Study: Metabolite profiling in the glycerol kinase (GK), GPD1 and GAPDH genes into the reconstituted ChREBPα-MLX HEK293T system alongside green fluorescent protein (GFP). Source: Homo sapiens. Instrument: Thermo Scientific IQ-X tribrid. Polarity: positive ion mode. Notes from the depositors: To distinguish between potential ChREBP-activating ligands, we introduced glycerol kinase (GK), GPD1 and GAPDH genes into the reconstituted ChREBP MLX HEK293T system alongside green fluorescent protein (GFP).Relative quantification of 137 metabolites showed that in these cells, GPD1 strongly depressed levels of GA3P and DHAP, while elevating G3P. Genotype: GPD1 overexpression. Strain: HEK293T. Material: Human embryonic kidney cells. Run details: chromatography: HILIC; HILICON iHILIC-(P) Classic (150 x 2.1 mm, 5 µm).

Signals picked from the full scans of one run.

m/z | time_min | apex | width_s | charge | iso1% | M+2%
163.071 | 6.77 | 1.8e5 | 6 | - | - | -
150.055 | 6.77 | 1.3e5 | 12 | - | - | -
360.141 | 6.77 | 1.2e5 | 14 | - | - | -
84.081 | 6.77 | 1.1e5 | 9 | - | - | -
247.167 | 6.77 | 1.1e5 | 21 | - | - | -
187.127 | 6.77 | 1.0e5 | 35 | - | - | -
167.082 | 6.77 | 1.0e5 | 12 | - | - | -
163.054 | 6.77 | 9.8e4 | 14 | - | - | -
332.146 | 6.77 | 9.0e4 | 9 | - | - | -
194.154 | 6.77 | 8.5e4 | 15 | - | - | -
260.149 | 6.77 | 8.4e4 | 11 | - | - | -
212.165 | 6.77 | 8.4e4 | 15 | - | - | -
429.156 | 6.77 | 8.3e4 | 6 | - | - | -
298.115 | 6.77 | 7.9e4 | 12 | - | - | -
169.097 | 6.77 | 6.8e4 | 15 | - | - | -
261.108 | 6.77 | 6.4e4 | 8 | - | - | -
365.175 | 6.77 | 5.9e4 | 6 | - | - | -
115.123 | 6.77 | 5.6e4 | 15 | - | - | -
123.079 | 6.77 | 5.0e4 | 38 | - | - | -
165.114 | 6.77 | 4.8e4 | 12 | - | - | -
126.055 | 6.77 | 4.7e4 | 11 | - | - | -
106.050 | 6.77 | 4.7e4 | 9 | - | - | -
400.245 | 6.77 | 4.5e4 | 8 | - | - | -
80.050 | 6.77 | 4.5e4 | 17 | - | - | -
226.144 | 6.77 | 4.5e4 | 12 | - | - | -
178.107 | 6.77 | 4.3e4 | 8 | - | - | -
127.087 | 6.77 | 4.0e4 | 14 | - | - | -
166.097 | 6.77 | 4.0e4 | 14 | - | - | -
97.040 | 6.77 | 3.2e4 | 12 | - | - | -
385.220 | 6.80 | 4.4e5 | 8 | 1 | 16 | -
357.214 | 6.80 | 3.7e5 | 8 | 1 | 13 | -
112.076 | 6.80 | 3.3e5 | 9 | - | - | -
298.097 | 6.80 | 3.0e5 | 18 | 1 | 8 | -
332.076 | 6.80 | 2.7e5 | 6 | - | - | -
88.112 | 6.80 | 2.6e5 | 17 | - | - | -
197.090 | 6.80 | 2.6e5 | 6 | - | - | -
86.060 | 6.80 | 2.6e5 | 12 | - | - | -
143.082 | 6.80 | 2.6e5 | 8 | - | - | -
118.091 | 6.80 | 2.3e5 | 6 | - | - | -
123.055 | 6.80 | 2.2e5 | 35 | - | - | -
269.080 | 6.80 | 2.2e5 | 8 | - | - | -
118.090 | 6.80 | 2.1e5 | 6 | - | - | -
216.087 | 6.80 | 1.9e5 | 11 | - | - | -
129.102 | 6.80 | 1.8e5 | 8 | - | - | -
208.170 | 6.80 | 1.7e5 | 21 | 1 | 10 | -
74.096 | 6.80 | 1.6e5 | 21 | - | - | -
158.154 | 6.80 | 1.4e5 | 21 | - | - | -
306.077 | 6.80 | 1.3e5 | 11 | - | - | -
95.060 | 6.80 | 1.1e5 | 27 | - | - | -
250.082 | 6.80 | 1.1e5 | 9 | - | - | -
202.180 | 6.80 | 1.0e5 | 21 | - | - | -
119.083 | 6.80 | 9.6e4 | 8 | - | - | -
172.153 | 6.80 | 7.8e4 | 29 | - | - | -
195.123 | 6.80 | 7.8e4 | 27 | - | - | -
283.096 | 6.80 | 7.4e4 | 9 | - | - | -
228.113 | 6.80 | 6.8e4 | 6 | - | - | -
157.097 | 6.80 | 6.6e4 | 9 | - | - | -
145.061 | 6.80 | 6.3e4 | 8 | - | - | -
267.101 | 6.80 | 6.3e4 | 6 | - | - | -
445.134 | 6.80 | 6.1e4 | 6 | - | - | -
220.647 | 6.80 | 5.5e4 | 8 | - | - | -
864.383 | 6.80 | 5.5e4 | 8 | - | - | -
290.241 | 6.80 | 5.4e4 | 12 | - | - | -
111.055 | 6.80 | 5.1e4 | 26 | - | - | -
82.065 | 6.80 | 5.1e4 | 8 | - | - | -
407.178 | 6.80 | 4.9e4 | 8 | - | - | -
316.187 | 6.80 | 4.7e4 | 9 | - | - | -
151.097 | 6.80 | 4.7e4 | 24 | - | - | -
310.201 | 6.80 | 4.6e4 | 14 | - | - | -
186.124 | 6.80 | 4.6e4 | 9 | - | - | -
158.081 | 6.80 | 4.4e4 | 12 | - | - | -
166.073 | 6.80 | 4.3e4 | 12 | - | - | -
187.108 | 6.80 | 4.2e4 | 11 | - | - | -
270.109 | 6.80 | 4.2e4 | 6 | - | - | -
345.225 | 6.80 | 4.2e4 | 8 | - | - | -
272.126 | 6.80 | 4.1e4 | 11 | - | - | -
260.186 | 6.80 | 4.1e4 | 15 | - | - | -
185.092 | 6.80 | 4.0e4 | 12 | - | - | -
128.143 | 6.80 | 4.0e4 | 9 | - | - | -
438.379 | 6.80 | 3.5e4 | 11 | - | - | -
125.107 | 6.80 | 3.4e4 | 8 | - | - | -
177.069 | 6.80 | 3.2e4 | 9 | - | - | -
290.135 | 6.82 | 5.9e5 | 8 | 1 | 14 | -
233.113 | 6.82 | 5.7e5 | 9 | 1 | 11 | -
293.081 | 6.82 | 2.6e5 | 8 | - | - | -
190.108 | 6.82 | 2.5e5 | 11 | 1 | 10 | -
132.077 | 6.82 | 1.8e5 | 8 | - | - | -
99.055 | 6.82 | 1.7e5 | 11 | - | - | -
194.118 | 6.82 | 1.7e5 | 26 | - | - | -
266.056 | 6.82 | 1.7e5 | 9 | - | - | -
235.075 | 6.82 | 1.6e5 | 8 | - | - | -
234.077 | 6.82 | 1.5e5 | 8 | - | - | -
218.114 | 6.82 | 1.5e5 | 11 | - | - | -
288.203 | 6.82 | 1.3e5 | 9 | - | - | -
134.027 | 6.82 | 1.1e5 | 6 | - | - | -
371.241 | 6.82 | 1.1e5 | 9 | - | - | -
322.036 | 6.82 | 6.4e4 | 6 | - | - | -
254.043 | 6.82 | 6.2e4 | 6 | - | - | -
226.181 | 6.82 | 6.0e4 | 11 | - | - | -
155.082 | 6.82 | 5.6e4 | 9 | - | - | -
300.203 | 6.82 | 4.9e4 | 9 | - | - | -
140.071 | 6.82 | 4.5e4 | 8 | - | - | -
440.207 | 6.82 | 4.1e4 | 8 | - | - | -
252.048 | 6.82 | 3.9e4 | 11 | - | - | -
198.076 | 6.82 | 3.8e4 | 9 | - | - | -
145.050 | 6.82 | 3.6e4 | 11 | - | - | -
250.051 | 6.85 | 5.3e5 | 9 | - | - | -
231.098 | 6.85 | 5.2e5 | 11 | 1 | 8 | -
208.064 | 6.85 | 5.2e5 | 8 | 1 | 12 | -
184.074 | 6.85 | 4.6e5 | 9 | - | - | -
122.081 | 6.85 | 4.2e5 | 8 | - | - | -
180.087 | 6.85 | 3.7e5 | 12 | - | - | -
227.103 | 6.85 | 3.7e5 | 8 | - | - | -
233.059 | 6.85 | 3.0e5 | 6 | - | - | -
294.119 | 6.85 | 3.0e5 | 8 | 1 | 10 | -
162.076 | 6.85 | 2.8e5 | 41 | - | - | -
76.039 | 6.85 | 2.7e5 | 8 | - | - | -
286.140 | 6.85 | 2.5e5 | 8 | - | - | -
245.113 | 6.85 | 2.2e5 | 9 | - | - | -
100.039 | 6.85 | 2.0e5 | 6 | - | - | -
88.076 | 6.85 | 1.2e5 | 17 | - | - | -
260.197 | 6.85 | 1.1e5 | 8 | - | - | -
352.093 | 6.85 | 1.1e5 | 26 | - | - | -
246.109 | 6.85 | 9.7e4 | 8 | - | - | -
328.151 | 6.85 | 9.2e4 | 12 | - | - | -
118.063 | 6.85 | 8.2e4 | 6 | - | - | -
279.048 | 6.85 | 7.9e4 | 6 | - | - | -
290.172 | 6.85 | 6.7e4 | 9 | - | - | -
249.158 | 6.85 | 6.1e4 | 6 | - | - | -
299.135 | 6.85 | 6.1e4 | 12 | - | - | -
191.037 | 6.85 | 5.7e4 | 6 | - | - | -
247.104 | 6.85 | 5.4e4 | 6 | - | - | -
170.081 | 6.85 | 5.3e4 | 15 | - | - | -
120.102 | 6.85 | 4.2e4 | 14 | - | - | -
343.170 | 6.85 | 4.1e4 | 11 | - | - | -
146.027 | 6.85 | 4.1e4 | 14 | - | - | -
246.134 | 6.85 | 4.0e4 | 11 | - | - | -
341.219 | 6.85 | 3.7e4 | 9 | - | - | -
210.089 | 6.85 | 3.5e4 | 11 | - | - | -
266.124 | 6.88 | 3.1e5 | 8 | 1 | 9 | -
304.151 | 6.88 | 7.9e4 | 8 | - | - | -
274.188 | 6.88 | 5.3e4 | 18 | - | - | -
201.621 | 6.88 | 3.9e4 | 9 | - | - | -
168.077 | 6.90 | 1.7e5 | 9 | - | - | -
574.095 | 6.90 | 1.1e5 | 8 | - | - | -
265.086 | 6.90 | 9.2e4 | 8 | - | - | -
204.098 | 6.93 | 6.1e5 | 12 | - | - | -
876.110 | 6.93 | 5.7e5 | 6 | 1 | 20 | 30
127.021 | 6.93 | 3.5e5 | 7 | - | - | -
163.978 | 6.93 | 2.3e5 | 12 | - | - | -
539.022 | 6.93 | 9.2e4 | 12 | - | - | -
285.120 | 6.93 | 7.2e4 | 8 | - | - | -
195.080 | 6.93 | 7.0e4 | 6 | - | - | -
414.008 | 6.93 | 6.6e4 | 7 | - | - | -
789.051 | 6.93 | 5.3e4 | 10 | - | - | -
870.153 | 6.95 | 6.0e5 | 6 | 1 | 32 | 27
84.044 | 6.95 | 4.6e5 | 4 | - | - | -
995.168 | 6.95 | 3.2e5 | 7 | 1 | 36 | 42
380.113 | 6.95 | 3.2e5 | 12 | 1 | 14 | -
207.639 | 6.95 | 7.1e4 | 12 | - | - | -
773.077 | 6.95 | 4.9e4 | 15 | - | - | -
914.064 | 6.95 | 4.7e4 | 10 | - | - | -
370.095 | 6.98 | 2.1e5 | 7 | - | - | -
127.019 | 6.98 | 1.3e5 | 9 | - | - | -
523.048 | 6.98 | 6.8e4 | 15 | - | - | -
371.157 | 6.98 | 4.0e4 | 6 | - | - | -
197.103 | 7.00 | 2.8e5 | 10 | 1 | 14 | -
148.004 | 7.00 | 1.9e5 | 12 | - | - | -
308.115 | 7.00 | 1.4e5 | 13 | - | - | -
103.087 | 7.00 | 9.0e4 | 6 | - | - | -
398.034 | 7.00 | 7.7e4 | 12 | - | - | -
120.413 | 7.00 | 6.4e4 | 9 | - | - | -
119.720 | 7.00 | 6.3e4 | 10 | - | - | -
75.057 | 7.00 | 5.6e4 | 9 | - | - | -
247.110 | 7.00 | 3.3e4 | 6 | - | - | -
98.060 | 7.02 | 1.2e5 | 10 | - | - | -
320.146 | 7.02 | 9.2e4 | 7 | - | - | -
103.052 | 7.02 | 8.5e4 | 9 | - | - | -
276.169 | 7.02 | 6.1e4 | 7 | - | - | -
249.108 | 7.02 | 5.6e4 | 7 | - | - | -
97.076 | 7.02 | 5.0e4 | 15 | - | - | -
414.272 | 7.02 | 4.3e4 | 21 | - | - | -
977.990 | 7.02 | 4.3e4 | 8 | - | - | -
180.077 | 7.02 | 3.6e4 | 10 | - | - | -
146.081 | 7.05 | 5.4e5 | 14 | 1 | 6 | -
233.113 | 7.05 | 4.6e5 | 9 | 1 | 10 | -
120.060 | 7.05 | 4.4e5 | 9 | - | - | -
196.064 | 7.05 | 4.0e5 | 8 | - | - | -
130.086 | 7.05 | 3.5e5 | 9 | - | - | -
102.057 | 7.05 | 2.9e5 | 12 | - | - | -
241.130 | 7.05 | 2.4e5 | 9 | - | - | -
782.394 | 7.05 | 2.0e5 | 8 | - | - | -
214.091 | 7.05 | 1.9e5 | 33 | - | - | -
596.217 | 7.05 | 1.7e5 | 8 | - | - | -
782.194 | 7.05 | 1.4e5 | 10 | - | - | -
405.144 | 7.05 | 1.1e5 | 10 | - | - | -
458.225 | 7.05 | 9.3e4 | 9 | - | - | -
176.128 | 7.05 | 8.7e4 | 8 | - | - | -
239.106 | 7.05 | 8.2e4 | 9 | - | - | -
175.071 | 7.05 | 7.5e4 | 9 | - | - | -
399.188 | 7.05 | 7.1e4 | 10 | - | - | -
179.037 | 7.05 | 6.8e4 | 8 | - | - | -
246.181 | 7.05 | 6.7e4 | 7 | - | - | -
198.043 | 7.05 | 6.0e4 | 15 | - | - | -
366.133 | 7.05 | 6.0e4 | 6 | - | - | -
384.151 | 7.05 | 4.9e4 | 15 | - | - | -
148.097 | 7.07 | 5.5e5 | 8 | - | - | -
276.119 | 7.07 | 3.9e5 | 8 | 1 | 8 | -
193.064 | 7.07 | 3.6e5 | 8 | - | - | -
194.085 | 7.07 | 2.5e5 | 41 | - | - | -
171.077 | 7.07 | 2.4e5 | 9 | - | - | -
368.157 | 7.07 | 2.4e5 | 11 | - | - | -
382.173 | 7.07 | 2.0e5 | 11 | 1 | 19 | -
422.106 | 7.07 | 1.8e5 | 8 | 1 | 12 | -
782.595 | 7.07 | 1.7e5 | 8 | - | - | -
265.031 | 7.07 | 1.6e5 | 14 | - | - | -
290.064 | 7.07 | 1.6e5 | 6 | - | - | -
782.795 | 7.07 | 1.1e5 | 8 | - | - | -
190.082 | 7.07 | 1.1e5 | 9 | - | - | -
249.037 | 7.07 | 9.9e4 | 6 | - | - | -
781.994 | 7.07 | 8.9e4 | 8 | - | - | -
289.052 | 7.07 | 6.9e4 | 6 | - | - | -
274.090 | 7.07 | 6.1e4 | 6 | - | - | -
218.139 | 7.07 | 6.1e4 | 15 | - | - | -
189.101 | 7.07 | 5.7e4 | 8 | - | - | -
428.262 | 7.07 | 4.9e4 | 11 | - | - | -
290.171 | 7.07 | 4.5e4 | 12 | - | - | -
407.134 | 7.07 | 4.3e4 | 9 | - | - | -
173.056 | 7.07 | 3.8e4 | 6 | - | - | -
440.206 | 7.07 | 3.3e4 | 9 | - | - | -
190.119 | 7.07 | 3.2e4 | 8 | - | - | -
129.066 | 7.10 | 4.3e5 | 8 | - | - | -
258.110 | 7.10 | 3.1e5 | 9 | - | - | -
206.048 | 7.10 | 2.1e5 | 8 | - | - | -
198.088 | 7.10 | 8.8e4 | 9 | - | - | -
228.087 | 7.10 | 8.6e4 | 15 | - | - | -
359.229 | 7.10 | 7.5e4 | 8 | - | - | -
228.038 | 7.10 | 7.2e4 | 6 | - | - | -
406.132 | 7.10 | 6.7e4 | 8 | - | - | -
310.107 | 7.10 | 5.5e4 | 17 | - | - | -
247.129 | 7.10 | 5.4e4 | 6 | - | - | -
226.083 | 7.10 | 5.1e4 | 9 | - | - | -
300.119 | 7.10 | 4.7e4 | 14 | - | - | -
146.092 | 7.10 | 4.6e4 | 8 | - | - | -
344.147 | 7.10 | 4.5e4 | 6 | - | - | -
219.027 | 7.13 | 4.9e5 | 9 | 1 | 8 | 7
204.123 | 7.13 | 4.9e5 | 9 | - | - | -
160.133 | 7.13 | 4.1e5 | 6 | - | - | -
203.053 | 7.13 | 3.9e5 | 8 | - | - | -
234.077 | 7.13 | 3.0e5 | 9 | - | - | -
88.112 | 7.13 | 2.1e5 | 14 | - | - | -
342.166 | 7.13 | 2.1e5 | 14 | 1 | 18 | -
250.082 | 7.13 | 1.9e5 | 8 | - | - | -
165.055 | 7.13 | 1.8e5 | 6 | - | - | -
400.256 | 7.13 | 1.6e5 | 9 | 1 | 22 | -
230.122 | 7.13 | 1.4e5 | 12 | - | - | -
168.066 | 7.13 | 1.3e5 | 12 | - | - | -
136.076 | 7.13 | 1.3e5 | 6 | - | - | -
99.055 | 7.13 | 1.2e5 | 14 | - | - | -
144.102 | 7.13 | 1.2e5 | 6 | - | - | -
194.118 | 7.13 | 1.2e5 | 15 | - | - | -
174.088 | 7.13 | 1.0e5 | 8 | - | - | -
157.097 | 7.13 | 1.0e5 | 9 | - | - | -
189.123 | 7.13 | 9.4e4 | 6 | - | - | -
209.069 | 7.13 | 8.9e4 | 9 | - | - | -
539.330 | 7.13 | 8.3e4 | 8 | - | - | -
302.135 | 7.13 | 7.8e4 | 11 | - | - | -
346.161 | 7.13 | 7.3e4 | 12 | - | - | -
202.180 | 7.13 | 6.8e4 | 14 | - | - | -
118.075 | 7.13 | 6.7e4 | 8 | - | - | -
101.060 | 7.13 | 5.1e4 | 6 | - | - | -
369.225 | 7.13 | 5.1e4 | 17 | - | - | -
97.029 | 7.13 | 4.8e4 | 9 | - | - | -
312.063 | 7.13 | 4.6e4 | 6 | - | - | -
236.113 | 7.13 | 4.5e4 | 8 | - | - | -
374.240 | 7.13 | 4.4e4 | 14 | - | - | -
87.044 | 7.13 | 4.3e4 | 11 | - | - | -
244.166 | 7.13 | 4.0e4 | 8 | - | - | -
170.081 | 7.13 | 3.9e4 | 12 | - | - | -
259.129 | 7.13 | 3.8e4 | 6 | - | - | -
149.024 | 7.13 | 3.6e4 | 30 | - | - | -
258.145 | 7.13 | 3.5e4 | 6 | - | - | -
165.114 | 7.13 | 3.4e4 | 11 | - | - | -
360.140 | 7.13 | 3.3e4 | 6 | - | - | -
389.215 | 7.15 | 3.0e5 | 8 | 1 | 17 | -
177.069 | 7.15 | 2.9e5 | 8 | - | - | -
313.115 | 7.15 | 2.6e5 | 8 | - | - | -
173.092 | 7.15 | 2.1e5 | 14 | 1 | 8 | -
266.056 | 7.15 | 2.1e5 | 9 | - | - | -
273.108 | 7.15 | 1.7e5 | 11 | - | - | -
199.624 | 7.15 | 1.7e5 | 11 | - | - | -
310.036 | 7.15 | 1.5e5 | 8 | - | - | -
351.069 | 7.15 | 1.4e5 | 6 | - | - | -
245.113 | 7.15 | 1.4e5 | 17 | - | - | -
288.167 | 7.15 | 1.3e5 | 6 | - | - | -
100.112 | 7.15 | 1.3e5 | 18 | - | - | -
239.070 | 7.15 | 1.2e5 | 9 | - | - | -
346.047 | 7.15 | 1.1e5 | 11 | - | - | -
158.154 | 7.15 | 1.1e5 | 14 | - | - | -
273.054 | 7.15 | 1.0e5 | 6 | - | - | -
407.076 | 7.15 | 9.9e4 | 9 | - | - | -
228.113 | 7.15 | 9.6e4 | 6 | - | - | -
261.156 | 7.15 | 9.4e4 | 6 | - | - | -
270.169 | 7.15 | 8.2e4 | 6 | - | - | -
304.151 | 7.15 | 7.9e4 | 8 | - | - | -
294.062 | 7.15 | 7.4e4 | 8 | - | - | -
306.077 | 7.15 | 7.4e4 | 9 | - | - | -
203.103 | 7.15 | 7.0e4 | 8 | - | - | -
252.048 | 7.15 | 6.4e4 | 9 | - | - | -
163.054 | 7.15 | 6.4e4 | 14 | - | - | -
341.219 | 7.15 | 5.9e4 | 12 | - | - | -
310.087 | 7.15 | 5.7e4 | 15 | - | - | -
239.139 | 7.15 | 5.5e4 | 14 | - | - | -
276.156 | 7.15 | 5.1e4 | 8 | - | - | -
330.074 | 7.15 | 5.1e4 | 9 | - | - | -
265.085 | 7.15 | 4.7e4 | 6 | - | - | -
369.160 | 7.15 | 3.6e4 | 9 | - | - | -
260.186 | 7.15 | 3.6e4 | 14 | - | - | -
229.097 | 7.15 | 3.5e4 | 32 | - | - | -
326.075 | 7.15 | 3.5e4 | 6 | - | - | -
316.151 | 7.15 | 3.3e4 | 11 | - | - | -
123.964 | 7.15 | 3.2e4 | 14 | - | - | -
191.103 | 7.18 | 4.0e5 | 8 | - | - | -
130.050 | 7.18 | 2.9e5 | 11 | - | - | -
148.043 | 7.18 | 1.4e5 | 8 | - | - | -
385.173 | 7.18 | 7.3e4 | 12 | - | - | -
77.282 | 7.18 | 6.1e4 | 9 | - | - | -
266.124 | 7.18 | 6.0e4 | 6 | - | - | -
497.179 | 7.18 | 5.9e4 | 6 | - | - | -
398.240 | 7.18 | 5.4e4 | 12 | - | - | -
77.283 | 7.18 | 4.8e4 | 9 | - | - | -
513.126 | 7.18 | 4.8e4 | 6 | - | - | -
373.173 | 7.18 | 4.6e4 | 11 | - | - | -
254.070 | 7.18 | 4.2e4 | 6 | - | - | -
332.146 | 7.18 | 3.9e4 | 9 | - | - | -
230.079 | 7.18 | 3.9e4 | 6 | - | - | -
179.064 | 7.18 | 3.7e4 | 12 | - | - | -
196.081 | 7.18 | 3.3e4 | 6 | - | - | -
260.124 | 7.18 | 3.2e4 | 11 | - | - | -
208.014 | 7.20 | 6.3e5 | 6 | - | - | -
102.128 | 7.20 | 5.5e5 | 12 | - | - | -
219.098 | 7.20 | 3.5e5 | 8 | 1 | 8 | -
276.048 | 7.20 | 3.2e5 | 8 | - | - | -
192.040 | 7.20 | 2.7e5 | 6 | - | - | -
203.139 | 7.20 | 2.6e5 | 9 | 1 | 10 | -
810.133 | 7.20 | 2.1e5 | 8 | 1 | 25 | -
260.074 | 7.20 | 2.0e5 | 6 | - | - | -
433.205 | 7.20 | 9.6e4 | 8 | - | - | -
309.113 | 7.20 | 9.3e4 | 8 | - | - | -
327.131 | 7.20 | 7.9e4 | 8 | - | - | -
288.119 | 7.20 | 6.0e4 | 11 | - | - | -
347.157 | 7.20 | 5.4e4 | 6 | - | - | -
145.050 | 7.20 | 4.4e4 | 11 | - | - | -
210.012 | 7.20 | 4.3e4 | 6 | - | - | -
386.147 | 7.20 | 4.2e4 | 9 | - | - | -
222.098 | 7.20 | 4.2e4 | 17 | - | - | -
186.076 | 7.20 | 3.7e4 | 14 | - | - | -
123.040 | 7.20 | 3.6e4 | 11 | - | - | -
478.181 | 7.20 | 3.4e4 | 11 | - | - | -
280.097 | 7.20 | 3.3e4 | 17 | - | - | -
114.055 | 7.23 | 2.4e5 | 10 | - | - | -
133.063 | 7.23 | 1.1e5 | 6 | - | - | -
398.169 | 7.23 | 8.5e4 | 6 | - | - | -
381.146 | 7.23 | 7.8e4 | 8 | - | - | -
248.035 | 7.25 | 5.9e5 | 9 | - | - | -
132.060 | 7.25 | 2.6e5 | 6 | - | - | -
361.209 | 7.25 | 2.4e5 | 9 | - | - | -
170.049 | 7.25 | 2.3e5 | 6 | - | - | -
220.082 | 7.28 | 4.2e5 | 9 | - | - | -
419.134 | 7.28 | 4.0e5 | 4 | - | - | -
205.119 | 7.28 | 2.5e5 | 7 | - | - | -
168.033 | 7.28 | 1.3e5 | 7 | - | - | -
82.053 | 7.28 | 4.5e4 | 9 | - | - | -
268.104 | 7.30 | 6.5e5 | 10 | - | - | -
111.055 | 7.30 | 5.6e5 | 6 | - | - | -
251.070 | 7.30 | 5.1e5 | 7 | - | - | -
102.128 | 7.30 | 4.9e5 | 7 | - | - | -
326.031 | 7.30 | 4.8e5 | 6 | - | - | -
575.143 | 7.30 | 3.1e5 | 6 | - | - | -
230.096 | 7.30 | 3.1e5 | 6 | - | - | -
95.061 | 7.30 | 3.1e5 | 7 | - | - | -
96.056 | 7.30 | 2.5e5 | 6 | - | - | -
367.165 | 7.30 | 2.5e5 | 4 | - | - | -
76.039 | 7.30 | 2.4e5 | 6 | - | - | -
305.048 | 7.30 | 2.3e5 | 6 | - | - | -
457.126 | 7.30 | 2.2e5 | 6 | - | - | -
255.065 | 7.30 | 1.9e5 | 12 | - | - | -
108.056 | 7.30 | 1.9e5 | 6 | - | - | -
164.092 | 7.30 | 1.8e5 | 7 | - | - | -
88.112 | 7.30 | 1.8e5 | 6 | - | - | -
279.094 | 7.30 | 1.5e5 | 10 | - | - | -
371.316 | 7.30 | 1.5e5 | 6 | - | - | -
346.125 | 7.30 | 1.4e5 | 6 | - | - | -
103.956 | 7.30 | 1.0e5 | 6 | - | - | -
287.147 | 7.33 | 4.6e5 | 6 | - | - | -
343.165 | 7.33 | 3.0e5 | 10 | - | - | -
284.080 | 7.33 | 1.5e5 | 7 | - | - | -
288.015 | 7.35 | 2.1e5 | 12 | - | - | -
249.156 | 7.35 | 1.5e5 | 9 | - | - | -
72.056 | 7.37 | 1.1e5 | 10 | - | - | -
